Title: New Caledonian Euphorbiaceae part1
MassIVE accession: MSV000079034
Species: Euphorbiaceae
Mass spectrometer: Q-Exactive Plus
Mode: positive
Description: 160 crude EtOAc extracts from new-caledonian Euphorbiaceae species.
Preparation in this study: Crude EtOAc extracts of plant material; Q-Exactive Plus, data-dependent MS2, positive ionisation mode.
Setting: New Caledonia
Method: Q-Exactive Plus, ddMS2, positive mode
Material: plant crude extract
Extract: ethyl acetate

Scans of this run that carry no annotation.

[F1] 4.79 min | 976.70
peak_mz | Height
481.3314 | 43
482.3346 | 18
499.3419 | 100
500.3453 | 46
501.3471 | 4

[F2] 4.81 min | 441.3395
peak_mz | Height
63.9493 | 47
85.0655 | 100
95.0863 | 57
97.1018 | 57
107.0862 | 70
119.0860 | 49
121.1015 | 67
133.1017 | 59
135.1173 | 48
147.1174 | 64
161.1330 | 67
173.1332 | 47
175.1489 | 45
187.1488 | 64

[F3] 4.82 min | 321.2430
peak_mz | Height
63.8900 | 22
69.0707 | 15
81.0704 | 18
93.0704 | 19
95.0861 | 100
105.0705 | 23
107.0860 | 20
119.0858 | 16
121.1016 | 18
131.0859 | 24
135.1175 | 15
145.1014 | 26
159.1171 | 19
173.1326 | 28

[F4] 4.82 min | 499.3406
peak_mz | Height
481.3294 | 100
482.3341 | 22
499.3408 | 77

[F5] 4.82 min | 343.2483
peak_mz | Height
57.0343 | 53
57.0706 | 62
67.0549 | 57
69.0706 | 86
71.0862 | 50
81.0705 | 95
83.0861 | 98
95.0860 | 100
97.1016 | 66
107.0859 | 43
109.1016 | 70
121.1014 | 72
135.1170 | 74
149.1326 | 52

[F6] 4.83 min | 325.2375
peak_mz | Height
57.0706 | 42
67.0549 | 56
69.0705 | 73
81.0704 | 94
83.0861 | 81
95.0860 | 100
97.1016 | 56
107.0858 | 40
109.1015 | 71
121.1014 | 70
123.1171 | 44
135.1170 | 74
149.1325 | 50
205.1953 | 38

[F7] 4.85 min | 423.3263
peak_mz | Height
85.0653 | 100
95.0859 | 87
107.0858 | 78
109.1016 | 81
119.0858 | 63
121.1014 | 88
133.1013 | 87
135.1170 | 63
145.1013 | 64
147.1168 | 87
161.1325 | 71
173.1327 | 67
187.1482 | 68
423.3261 | 66

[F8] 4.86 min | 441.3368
peak_mz | Height
63.8858 | 65
85.0654 | 88
95.0860 | 83
107.0859 | 77
109.1017 | 59
119.0858 | 51
121.1014 | 100
133.1013 | 64
135.1172 | 62
147.1170 | 77
161.1324 | 63
173.1327 | 53
175.1483 | 62
187.1484 | 76

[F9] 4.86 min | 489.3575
peak_mz | Height
81.0705 | 51
95.0860 | 62
107.0861 | 52
109.1016 | 58
119.0858 | 56
121.1014 | 58
133.1014 | 70
135.1168 | 58
147.1169 | 100
161.1327 | 66
163.1484 | 51
173.1322 | 54
187.1477 | 53
201.1636 | 50

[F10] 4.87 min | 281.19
peak_mz | Height
95.0861 | 39
107.0859 | 28
109.1016 | 29
133.1014 | 20
135.0806 | 26
173.0964 | 45
187.1119 | 28
197.0964 | 34
197.1327 | 20
199.1120 | 46
211.1120 | 98
225.1276 | 99
239.1432 | 56
281.1903 | 100

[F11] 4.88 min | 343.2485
peak_mz | Height
57.0342 | 48
57.0707 | 67
67.0548 | 56
69.0705 | 79
71.0862 | 43
81.0704 | 97
83.0860 | 91
95.0859 | 100
97.0653 | 43
97.1016 | 64
109.1015 | 64
121.1014 | 70
135.1168 | 75
149.1324 | 45

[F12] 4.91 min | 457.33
peak_mz | Height
81.0704 | 47
85.0654 | 100
95.0860 | 88
107.0859 | 67
109.1016 | 59
119.0858 | 63
121.1015 | 80
133.1012 | 66
135.1168 | 68
145.1011 | 48
147.1169 | 72
161.1325 | 58
187.1482 | 64
205.1588 | 50

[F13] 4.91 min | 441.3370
peak_mz | Height
85.0655 | 52
95.0861 | 83
107.0860 | 88
109.1017 | 88
119.0858 | 61
121.1015 | 100
133.1016 | 89
135.1170 | 67
145.1015 | 54
147.1170 | 77
161.1327 | 60
175.1485 | 65
187.1484 | 70
201.1642 | 56

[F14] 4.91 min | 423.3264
peak_mz | Height
95.0861 | 97
107.0860 | 90
109.1017 | 77
119.0860 | 79
121.1016 | 100
133.1015 | 92
135.1171 | 64
145.1014 | 78
147.1171 | 84
159.1171 | 76
185.1328 | 63
187.1486 | 93
201.1644 | 67
423.3268 | 64

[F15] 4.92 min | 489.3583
peak_mz | Height
81.0704 | 52
95.0861 | 76
107.0860 | 87
109.1020 | 73
119.0857 | 71
121.1014 | 100
123.1172 | 61
125.0965 | 92
133.1010 | 78
135.1172 | 58
147.1167 | 74
161.1324 | 74
175.1483 | 69
187.1484 | 72

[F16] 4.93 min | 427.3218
peak_mz | Height
95.0860 | 90
107.0859 | 76
109.1016 | 73
119.0858 | 61
121.1015 | 92
133.1014 | 76
135.1169 | 79
147.1170 | 92
159.1169 | 66
161.1327 | 100
173.1326 | 63
175.1487 | 57
187.1483 | 74
201.1641 | 71

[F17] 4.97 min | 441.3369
peak_mz | Height
81.0704 | 40
95.0859 | 78
107.0858 | 66
109.1014 | 60
119.0856 | 40
121.1013 | 61
133.1012 | 100
135.1166 | 38
147.1167 | 57
159.1168 | 39
161.1324 | 58
173.1327 | 36
175.1481 | 41
187.1480 | 40

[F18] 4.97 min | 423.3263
peak_mz | Height
95.0859 | 100
107.0858 | 75
109.1015 | 77
119.0856 | 63
121.1013 | 90
133.1012 | 76
135.1169 | 61
145.1012 | 87
147.1169 | 61
159.1168 | 79
161.1325 | 80
173.1322 | 60
187.1480 | 83
199.1481 | 68

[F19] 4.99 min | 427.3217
peak_mz | Height
63.9438 | 53
81.0702 | 63
95.0858 | 100
107.0858 | 77
109.1013 | 75
119.0857 | 54
121.1013 | 76
133.1011 | 78
135.1168 | 77
147.1166 | 64
159.1167 | 59
161.1324 | 66
173.1325 | 54
187.1478 | 57

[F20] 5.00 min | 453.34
peak_mz | Height
95.0859 | 100
107.0858 | 88
109.1014 | 96
119.0856 | 80
121.1013 | 90
133.1012 | 91
135.1170 | 71
145.1011 | 65
147.1168 | 71
159.1168 | 81
161.1325 | 57
173.1322 | 64
187.1481 | 64
199.1484 | 64

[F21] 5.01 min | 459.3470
peak_mz | Height
81.0705 | 64
95.0860 | 95
107.0858 | 65
109.1013 | 58
119.0857 | 100
121.1013 | 50
123.1168 | 39
133.1013 | 44
135.1169 | 49
137.1324 | 36
147.1167 | 35
161.1324 | 37
175.1481 | 36
189.1637 | 33

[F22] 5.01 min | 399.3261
peak_mz | Height
63.9966 | 37
81.0704 | 66
95.0859 | 100
107.0859 | 68
109.1015 | 61
119.0857 | 44
121.1013 | 60
133.1013 | 52
135.1168 | 47
147.1168 | 46
149.1325 | 44
161.1324 | 44
163.1480 | 45
189.1637 | 38

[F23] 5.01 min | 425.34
peak_mz | Height
81.0704 | 58
95.0859 | 100
107.0858 | 76
109.1014 | 78
119.0856 | 54
121.1013 | 75
133.1014 | 55
135.1170 | 57
147.1169 | 49
149.1324 | 44
161.1323 | 46
173.1326 | 42
175.1481 | 53
187.1481 | 49

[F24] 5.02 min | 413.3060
peak_mz | Height
95.0860 | 54
107.0859 | 45
109.1016 | 56
119.0858 | 52
121.1015 | 58
133.1014 | 57
135.1170 | 35
147.1169 | 60
159.1169 | 35
161.1327 | 35
175.1122 | 35
193.1227 | 52
395.2934 | 37
413.3058 | 100

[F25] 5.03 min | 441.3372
peak_mz | Height
63.9211 | 67
95.0860 | 100
107.0859 | 82
109.1015 | 87
119.0859 | 63
121.1013 | 80
133.1014 | 80
135.1168 | 63
147.1171 | 82
159.1172 | 68
161.1326 | 75
173.1325 | 55
175.1484 | 71
187.1485 | 75

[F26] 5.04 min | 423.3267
peak_mz | Height
81.0705 | 61
95.0860 | 100
107.0860 | 97
109.1016 | 94
119.0859 | 68
121.1014 | 98
133.1014 | 81
135.1170 | 61
145.1013 | 65
147.1170 | 62
159.1169 | 67
161.1328 | 63
173.1326 | 64
187.1483 | 73

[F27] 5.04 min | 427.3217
peak_mz | Height
81.0705 | 47
95.0860 | 81
107.0860 | 80
109.1015 | 68
119.0858 | 53
121.1015 | 86
133.1013 | 100
135.1169 | 61
147.1169 | 71
161.1326 | 82
175.1484 | 53
177.1640 | 51
187.1483 | 55
189.1637 | 45

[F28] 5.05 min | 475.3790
peak_mz | Height
81.0705 | 52
95.0861 | 100
107.0859 | 62
109.1016 | 78
119.0859 | 56
121.1016 | 76
123.1170 | 48
133.1012 | 60
135.1171 | 59
147.1170 | 61
149.1326 | 72
161.1328 | 55
177.1639 | 47
189.1640 | 100

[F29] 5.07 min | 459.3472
peak_mz | Height
63.9645 | 95
81.0703 | 74
95.0859 | 100
107.0860 | 97
109.1014 | 99
119.0858 | 88
121.1016 | 88
133.1013 | 87
135.1167 | 53
147.1167 | 63
161.1326 | 55
175.1485 | 71
187.1480 | 54
189.1639 | 56

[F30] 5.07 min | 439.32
peak_mz | Height
81.0704 | 57
95.0860 | 94
107.0859 | 84
109.1015 | 100
119.0858 | 60
121.1014 | 96
123.1170 | 47
133.1013 | 68
135.1169 | 63
145.1013 | 45
147.1169 | 61
159.1169 | 55
161.1325 | 61
189.1641 | 44

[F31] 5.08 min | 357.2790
peak_mz | Height
81.0703 | 57
95.0859 | 91
107.0858 | 73
109.1014 | 77
121.1013 | 78
123.1173 | 58
133.1013 | 61
145.1012 | 57
147.1167 | 57
159.1168 | 82
161.1325 | 61
173.1326 | 100
199.1480 | 59
297.2572 | 85

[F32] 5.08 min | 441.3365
peak_mz | Height
81.0704 | 59
95.0859 | 100
107.0859 | 55
109.1014 | 61
119.0858 | 39
121.1013 | 60
123.1170 | 36
133.1013 | 52
135.1169 | 51
137.1324 | 49
147.1169 | 50
149.1326 | 39
161.1323 | 39
187.1483 | 38

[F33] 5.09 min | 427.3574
peak_mz | Height
81.0704 | 67
95.0859 | 100
107.0858 | 34
109.1015 | 58
119.0857 | 27
121.1013 | 43
123.1170 | 37
133.1013 | 30
135.1169 | 34
137.1325 | 74
147.1168 | 29
149.1324 | 30
161.1324 | 31
187.1480 | 25

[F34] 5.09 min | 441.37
peak_mz | Height
81.0704 | 62
95.0860 | 100
107.0858 | 43
109.1015 | 52
121.1013 | 53
123.1170 | 34
133.1013 | 47
135.1169 | 43
137.1325 | 51
145.1012 | 29
147.1169 | 43
149.1326 | 29
161.1325 | 35
187.1481 | 32

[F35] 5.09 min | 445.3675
peak_mz | Height
81.0704 | 79
95.0859 | 100
107.0858 | 58
109.1014 | 65
119.0857 | 45
121.1013 | 69
135.1168 | 66
145.1010 | 44
149.1325 | 50
161.1325 | 55
175.1483 | 46
189.1636 | 47
191.1794 | 45
201.1635 | 50

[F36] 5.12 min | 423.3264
peak_mz | Height
81.0704 | 53
95.0859 | 100
107.0859 | 76
109.1015 | 65
119.0858 | 56
121.1014 | 60
133.1013 | 61
145.1013 | 49
147.1168 | 59
159.1168 | 53
185.1328 | 49
187.1482 | 90
201.1639 | 51
423.3241 | 58

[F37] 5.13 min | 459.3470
peak_mz | Height
63.8880 | 51
81.0705 | 54
95.0860 | 100
107.0857 | 71
109.1014 | 76
119.0858 | 52
121.1015 | 78
123.1169 | 48
133.1012 | 60
135.1170 | 58
147.1169 | 74
161.1325 | 59
187.1482 | 58
189.1640 | 43

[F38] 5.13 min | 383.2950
peak_mz | Height
81.0705 | 37
93.0704 | 39
95.0861 | 51
105.0704 | 38
107.0860 | 55
109.1016 | 40
119.0859 | 44
121.1016 | 59
133.1015 | 51
135.1171 | 47
145.1014 | 65
147.1170 | 100
159.1170 | 42
161.1326 | 45

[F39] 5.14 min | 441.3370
peak_mz | Height
63.9216 | 59
81.0705 | 75
95.0861 | 100
107.0860 | 95
109.1016 | 89
119.0859 | 85
121.1015 | 90
133.1014 | 76
135.1171 | 73
145.1013 | 76
147.1170 | 75
159.1171 | 74
161.1326 | 65
187.1482 | 56

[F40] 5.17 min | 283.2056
peak_mz | Height
69.0704 | 20
83.0860 | 9
147.0803 | 16
161.0960 | 19
173.0960 | 16
175.1116 | 15
185.0959 | 16
187.1116 | 27
199.1116 | 57
201.1272 | 20
213.1272 | 35
227.1429 | 22
241.1584 | 13
283.2054 | 100

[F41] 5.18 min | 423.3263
peak_mz | Height
81.0704 | 53
95.0859 | 100
107.0858 | 72
109.1015 | 81
119.0857 | 64
121.1014 | 79
133.1012 | 69
145.1011 | 60
147.1168 | 65
159.1169 | 64
161.1325 | 60
173.1325 | 56
187.1482 | 78
201.1639 | 61

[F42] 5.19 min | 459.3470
peak_mz | Height
95.0860 | 100
107.0858 | 72
109.1015 | 82
119.0857 | 62
121.1014 | 71
133.1013 | 79
135.1170 | 71
145.1013 | 59
147.1168 | 61
159.1168 | 81
161.1325 | 61
173.1326 | 98
187.1481 | 60
209.1535 | 78

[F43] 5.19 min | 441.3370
peak_mz | Height
81.0704 | 76
95.0860 | 98
107.0859 | 90
109.1014 | 89
119.0858 | 75
121.1014 | 98
133.1012 | 87
145.1013 | 76
147.1167 | 93
159.1169 | 100
161.1324 | 77
173.1326 | 98
187.1482 | 90
201.1638 | 75

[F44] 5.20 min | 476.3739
peak_mz | Height
95.0859 | 92
97.1016 | 81
109.1015 | 73
133.1012 | 69
145.1013 | 65
147.1170 | 69
159.1168 | 90
161.1327 | 65
173.1326 | 100
185.1326 | 71
187.1480 | 94
199.1484 | 79
209.1529 | 68
311.2372 | 61

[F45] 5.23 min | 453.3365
peak_mz | Height
95.0859 | 80
107.0858 | 84
119.0859 | 86
121.1014 | 92
133.1011 | 95
135.1168 | 70
137.0963 | 63
145.1011 | 70
147.1168 | 100
159.1167 | 68
161.1324 | 80
175.1481 | 70
185.1326 | 62
199.1486 | 73

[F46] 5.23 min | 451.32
peak_mz | Height
95.0859 | 84
107.0858 | 100
109.1015 | 92
119.0857 | 78
121.1013 | 96
133.1013 | 95
135.1168 | 62
137.0961 | 90
145.1011 | 62
147.1168 | 78
149.0961 | 72
159.1169 | 67
161.1326 | 73
173.1326 | 80

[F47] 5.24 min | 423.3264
peak_mz | Height
81.0704 | 54
95.0860 | 100
107.0859 | 69
109.1015 | 79
119.0858 | 67
121.1013 | 77
133.1012 | 75
135.1170 | 59
145.1013 | 64
147.1170 | 55
159.1170 | 70
173.1326 | 56
187.1481 | 75
201.1638 | 70

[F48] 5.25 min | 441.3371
peak_mz | Height
81.0704 | 52
95.0859 | 100
107.0858 | 87
109.1014 | 84
119.0856 | 58
121.1013 | 90
133.1012 | 70
135.1168 | 59
147.1168 | 65
159.1167 | 52
161.1326 | 55
173.1323 | 52
187.1481 | 55
201.1639 | 54

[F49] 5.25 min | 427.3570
peak_mz | Height
81.0704 | 74
95.0859 | 100
107.0858 | 58
109.1014 | 96
119.0857 | 39
121.1013 | 56
123.1170 | 50
133.1012 | 45
135.1168 | 51
147.1167 | 40
149.1324 | 39
163.1482 | 33
175.1482 | 33
189.1634 | 30

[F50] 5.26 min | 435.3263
peak_mz | Height
95.0860 | 82
107.0859 | 80
109.1015 | 64
119.0857 | 70
121.1014 | 94
133.1013 | 100
135.0808 | 60
147.1169 | 77
159.1167 | 73
161.1325 | 70
173.1327 | 65
199.1482 | 74
417.3154 | 59
435.3277 | 78

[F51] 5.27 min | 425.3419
peak_mz | Height
81.0704 | 57
95.0859 | 100
97.1015 | 76
107.0858 | 81
109.1015 | 71
119.0858 | 64
121.1014 | 97
133.1013 | 87
135.1168 | 63
147.1168 | 73
163.1481 | 52
175.1481 | 83
187.1482 | 82
189.1638 | 69

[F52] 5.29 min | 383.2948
peak_mz | Height
81.0704 | 36
93.0703 | 38
95.0859 | 48
105.0702 | 37
107.0858 | 47
119.0857 | 40
121.1013 | 46
127.0756 | 39
133.1013 | 45
135.1169 | 39
145.1012 | 58
147.1168 | 100
159.1168 | 35
161.1325 | 45

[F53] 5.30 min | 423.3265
peak_mz | Height
85.0653 | 54
95.0860 | 84
107.0859 | 66
109.1015 | 60
121.1015 | 58
133.1013 | 59
145.1014 | 62
159.1168 | 54
161.1325 | 58
185.1326 | 65
187.1482 | 73
199.1483 | 64
201.1640 | 53
423.3259 | 100

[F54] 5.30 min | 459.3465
peak_mz | Height
81.0705 | 63
95.0860 | 91
107.0860 | 68
109.1015 | 100
119.0858 | 55
121.1015 | 89
133.1012 | 58
135.1170 | 66
145.1012 | 51
147.1168 | 69
159.1170 | 52
161.1328 | 60
173.1327 | 47
187.1485 | 57

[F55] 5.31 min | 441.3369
peak_mz | Height
63.8932 | 66
85.0653 | 100
95.0860 | 60
97.1015 | 48
107.0859 | 63
119.0856 | 51
121.1014 | 60
133.1012 | 60
145.1009 | 45
147.1168 | 69
159.1168 | 50
161.1322 | 61
175.1480 | 54
187.1483 | 67

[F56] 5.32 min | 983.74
peak_mz | Height
95.0857 | 86
109.1013 | 72
121.1011 | 100
123.1167 | 92
133.1010 | 82
135.1166 | 73
147.1166 | 80
161.1322 | 67
189.1635 | 67
201.1633 | 62
235.1687 | 59
249.1845 | 64
437.3409 | 64
438.3439 | 84

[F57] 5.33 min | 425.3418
peak_mz | Height
81.0704 | 58
95.0860 | 100
107.0859 | 76
109.1015 | 68
119.0859 | 47
121.1013 | 72
133.1012 | 58
135.1170 | 59
147.1169 | 70
161.1326 | 55
173.1327 | 52
175.1482 | 53
187.1482 | 67
215.1796 | 48

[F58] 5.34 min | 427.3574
peak_mz | Height
69.0705 | 21
81.0704 | 39
95.0859 | 68
97.1015 | 21
107.0858 | 51
109.1015 | 47
121.1014 | 62
133.1013 | 22
135.1169 | 32
149.1325 | 31
175.1483 | 24
177.1637 | 100
189.1637 | 30
203.1794 | 36

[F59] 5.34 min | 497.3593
peak_mz | Height
63.9593 | 41
95.0856 | 4
195.9336 | 3
479.3502 | 100
480.3539 | 20
497.3585 | 13

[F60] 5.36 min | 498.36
peak_mz | Height
68.0028 | 4
95.0856 | 5
159.1165 | 7
183.8272 | 4
189.1643 | 4
240.8221 | 5
349.0525 | 7
479.3491 | 100
480.3547 | 81
481.3298 | 42

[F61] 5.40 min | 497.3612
peak_mz | Height
63.9189 | 26
95.0859 | 3
105.0703 | 3
107.0856 | 4
109.1016 | 3
121.1018 | 3
133.1013 | 3
135.1175 | 3
145.1016 | 3
147.1173 | 7
159.1177 | 3
189.1636 | 7
479.3122 | 100
480.3152 | 25

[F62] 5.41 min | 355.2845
peak_mz | Height
55.0550 | 67
57.0342 | 31
67.0549 | 60
69.0705 | 100
79.0547 | 22
81.0704 | 98
83.0860 | 74
93.0703 | 33
95.0860 | 95
97.1016 | 46
107.0859 | 27
109.1015 | 45
121.1014 | 28
123.1170 | 21

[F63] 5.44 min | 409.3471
peak_mz | Height
81.0705 | 77
95.0860 | 100
107.0860 | 73
109.1016 | 81
119.0858 | 53
121.1015 | 70
133.1014 | 53
135.1170 | 59
147.1168 | 55
149.1326 | 52
161.1326 | 61
163.1483 | 47
187.1482 | 50
189.1638 | 56

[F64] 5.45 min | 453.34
peak_mz | Height
81.0703 | 51
95.0860 | 100
107.0859 | 72
109.1014 | 79
119.0858 | 71
121.1013 | 96
123.1170 | 58
133.1013 | 80
135.1170 | 66
145.1012 | 53
147.1166 | 68
159.1169 | 73
161.1323 | 57
187.1482 | 59

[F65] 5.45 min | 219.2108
peak_mz | Height
67.0549 | 36
69.0705 | 32
79.0548 | 31
81.0704 | 72
93.0703 | 77
95.0860 | 70
107.0858 | 81
109.1015 | 42
121.1014 | 98
123.1170 | 27
135.1169 | 100
149.1325 | 74
163.1481 | 43
219.2105 | 67

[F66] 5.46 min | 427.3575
peak_mz | Height
81.0705 | 49
95.0860 | 79
107.0859 | 61
109.1015 | 57
121.1014 | 77
123.1170 | 29
133.1014 | 30
135.1169 | 42
147.1170 | 29
149.1326 | 34
175.1482 | 33
177.1638 | 100
189.1637 | 34
203.1796 | 42

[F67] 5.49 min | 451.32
peak_mz | Height
95.0860 | 54
105.0703 | 40
107.0860 | 49
109.1016 | 42
119.0858 | 57
121.1015 | 57
133.1013 | 69
137.0962 | 100
145.1013 | 49
147.1169 | 39
149.0962 | 40
159.1169 | 52
173.1327 | 56
187.1484 | 48

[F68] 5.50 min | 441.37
peak_mz | Height
85.0654 | 80
95.0860 | 95
107.0860 | 83
109.1016 | 79
119.0858 | 67
121.1014 | 100
123.1171 | 66
133.1014 | 84
135.1171 | 75
145.1013 | 63
147.1170 | 100
161.1326 | 83
175.1485 | 64
187.1483 | 82

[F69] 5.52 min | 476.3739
peak_mz | Height
85.0653 | 100
95.0859 | 59
97.1016 | 61
107.0859 | 51
121.1014 | 53
133.1013 | 53
135.1169 | 48
147.1168 | 50
159.1165 | 42
161.1325 | 51
173.1323 | 47
175.1480 | 44
187.1480 | 67
205.1586 | 42

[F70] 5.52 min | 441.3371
peak_mz | Height
63.9595 | 48
85.0654 | 100
95.0860 | 73
107.0859 | 64
119.0858 | 50
121.1014 | 69
133.1014 | 61
135.1170 | 61
145.1013 | 59
147.1170 | 79
159.1170 | 55
161.1326 | 80
175.1480 | 59
187.1481 | 71

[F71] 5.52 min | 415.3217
peak_mz | Height
81.0704 | 51
95.0860 | 100
107.0859 | 67
109.1016 | 78
119.0858 | 43
121.1015 | 80
123.1171 | 35
133.1013 | 57
135.1170 | 49
147.1169 | 55
159.1169 | 38
161.1326 | 44
175.1481 | 45
177.1639 | 62

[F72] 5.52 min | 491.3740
peak_mz | Height
81.0705 | 29
95.0859 | 42
99.0445 | 100
107.0859 | 25
109.1015 | 29
121.1015 | 22
135.1169 | 21
147.1169 | 24
149.1328 | 19
161.1327 | 26
175.1483 | 22
187.1483 | 21
189.1642 | 24
201.1642 | 18

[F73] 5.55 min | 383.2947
peak_mz | Height
81.0704 | 44
93.0702 | 38
95.0859 | 63
105.0703 | 42
107.0858 | 47
109.1013 | 43
119.0857 | 45
121.1013 | 70
133.1011 | 55
135.1167 | 48
145.1011 | 63
147.1167 | 100
159.1167 | 45
161.1323 | 53

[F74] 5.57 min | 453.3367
peak_mz | Height
81.0704 | 64
95.0859 | 100
107.0859 | 61
109.1016 | 80
119.0858 | 61
121.1013 | 85
133.1011 | 62
135.1168 | 65
145.1009 | 69
147.1166 | 61
159.1165 | 61
161.1324 | 89
175.1118 | 58
203.1430 | 93

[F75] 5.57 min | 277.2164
peak_mz | Height
67.0548 | 31
79.0548 | 26
81.0704 | 29
83.0860 | 9
93.0703 | 46
95.0859 | 22
107.0858 | 31
109.1013 | 8
121.1013 | 100
133.1011 | 7
135.1168 | 57
147.1169 | 7
149.1325 | 13
277.2162 | 21

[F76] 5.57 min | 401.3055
peak_mz | Height
81.0704 | 38
95.0859 | 71
107.0858 | 63
109.1014 | 54
119.0859 | 42
121.1013 | 66
133.1012 | 54
135.1168 | 55
145.1009 | 35
147.1167 | 100
149.1323 | 41
161.1323 | 46
177.1635 | 43
189.1636 | 47

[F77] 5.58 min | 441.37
peak_mz | Height
81.0705 | 60
95.0860 | 100
107.0859 | 80
109.1015 | 91
119.0858 | 56
121.1014 | 94
133.1014 | 81
135.1170 | 72
145.1012 | 55
147.1169 | 65
159.1170 | 55
161.1325 | 68
175.1483 | 57
187.1482 | 65

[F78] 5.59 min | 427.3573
peak_mz | Height
81.0704 | 63
95.0860 | 100
107.0858 | 75
109.1015 | 75
121.1014 | 76
123.1171 | 55
133.1014 | 55
135.1169 | 63
147.1169 | 55
149.1325 | 45
175.1483 | 56
177.1638 | 63
187.1483 | 47
189.1637 | 53

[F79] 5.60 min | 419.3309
peak_mz | Height
81.0703 | 26
95.0858 | 24
107.0857 | 100
109.1014 | 26
121.1012 | 37
133.1011 | 25
135.1168 | 23
145.1009 | 26
147.1166 | 50
159.1165 | 32
161.1321 | 24
173.1323 | 24
187.1481 | 22
419.3307 | 83

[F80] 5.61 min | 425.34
peak_mz | Height
81.0704 | 46
95.0859 | 100
107.0858 | 65
109.1014 | 77
119.0857 | 42
121.1014 | 78
133.1012 | 47
135.1169 | 38
147.1168 | 48
161.1325 | 39
173.1324 | 37
177.1638 | 33
189.1638 | 44
203.1796 | 43

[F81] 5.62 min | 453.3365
peak_mz | Height
95.0860 | 95
107.0860 | 72
109.1015 | 91
121.1014 | 100
133.1015 | 79
135.1168 | 65
147.1170 | 61
159.1168 | 62
161.1324 | 72
173.1326 | 69
187.1483 | 70
201.1638 | 75
203.1799 | 59
453.3371 | 63

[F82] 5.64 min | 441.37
peak_mz | Height
81.0704 | 55
95.0860 | 89
107.0860 | 73
109.1015 | 87
121.1014 | 100
133.1014 | 66
135.1171 | 75
147.1171 | 61
161.1326 | 66
173.1327 | 55
175.1482 | 69
187.1484 | 70
189.1642 | 73
229.1953 | 54

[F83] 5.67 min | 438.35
peak_mz | Height
81.0704 | 56
95.0859 | 100
107.0858 | 71
109.1014 | 80
119.0857 | 57
121.1014 | 78
133.1012 | 64
135.1169 | 56
137.0961 | 46
145.1012 | 48
147.1168 | 64
159.1167 | 58
161.1324 | 56
175.1481 | 50

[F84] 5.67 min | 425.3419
peak_mz | Height
81.0704 | 61
95.0860 | 100
97.1016 | 51
107.0859 | 86
109.1016 | 74
119.0859 | 52
121.1015 | 77
133.1014 | 73
135.1169 | 49
147.1169 | 56
175.1483 | 78
187.1483 | 78
189.1639 | 63
201.1641 | 46

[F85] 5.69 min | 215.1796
peak_mz | Height
81.0704 | 10
93.0703 | 7
95.0860 | 12
105.0703 | 10
107.0859 | 14
119.0858 | 21
121.1014 | 15
131.0857 | 16
133.1013 | 10
145.1013 | 20
147.1168 | 9
159.1170 | 23
173.1325 | 19
215.1796 | 100

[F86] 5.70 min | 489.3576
peak_mz | Height
63.9253 | 26
95.0859 | 26
107.0859 | 13
109.1014 | 31
121.1015 | 15
135.0805 | 20
135.1168 | 16
177.0546 | 25
187.1478 | 16
205.1585 | 16
217.1227 | 18
435.3261 | 24
453.3360 | 100
454.3407 | 25

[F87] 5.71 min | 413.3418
peak_mz | Height
81.0704 | 68
95.0859 | 75
107.0858 | 69
109.1014 | 55
121.1013 | 68
123.1170 | 64
135.1169 | 55
147.1168 | 48
149.1324 | 56
163.1480 | 71
175.1481 | 43
177.1638 | 100
189.1635 | 54
201.1637 | 54

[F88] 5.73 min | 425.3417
peak_mz | Height
81.0704 | 64
95.0860 | 100
107.0859 | 75
109.1015 | 71
119.0857 | 58
121.1013 | 83
133.1013 | 70
135.1169 | 51
137.0961 | 54
147.1169 | 56
161.1326 | 51
175.1484 | 55
187.1482 | 65
189.1637 | 50

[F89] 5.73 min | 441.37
peak_mz | Height
81.0704 | 59
95.0859 | 100
105.0703 | 55
107.0858 | 59
109.1014 | 66
119.0858 | 71
121.1014 | 69
133.1013 | 64
135.1170 | 54
137.0962 | 79
145.1012 | 50
147.1169 | 55
159.1169 | 57
173.1327 | 49

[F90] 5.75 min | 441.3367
peak_mz | Height
64.0005 | 50
81.0704 | 59
95.0860 | 100
105.0702 | 51
107.0858 | 42
109.1014 | 68
119.0858 | 50
121.1014 | 58
133.1014 | 45
135.1171 | 47
137.0961 | 51
137.1325 | 44
159.1170 | 52
161.1321 | 44

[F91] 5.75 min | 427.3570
peak_mz | Height
81.0704 | 61
95.0860 | 100
107.0858 | 62
109.1015 | 66
119.0858 | 41
121.1013 | 63
123.1170 | 38
133.1014 | 43
135.1169 | 48
147.1170 | 44
149.1326 | 41
161.1326 | 47
163.1482 | 35
177.1638 | 37
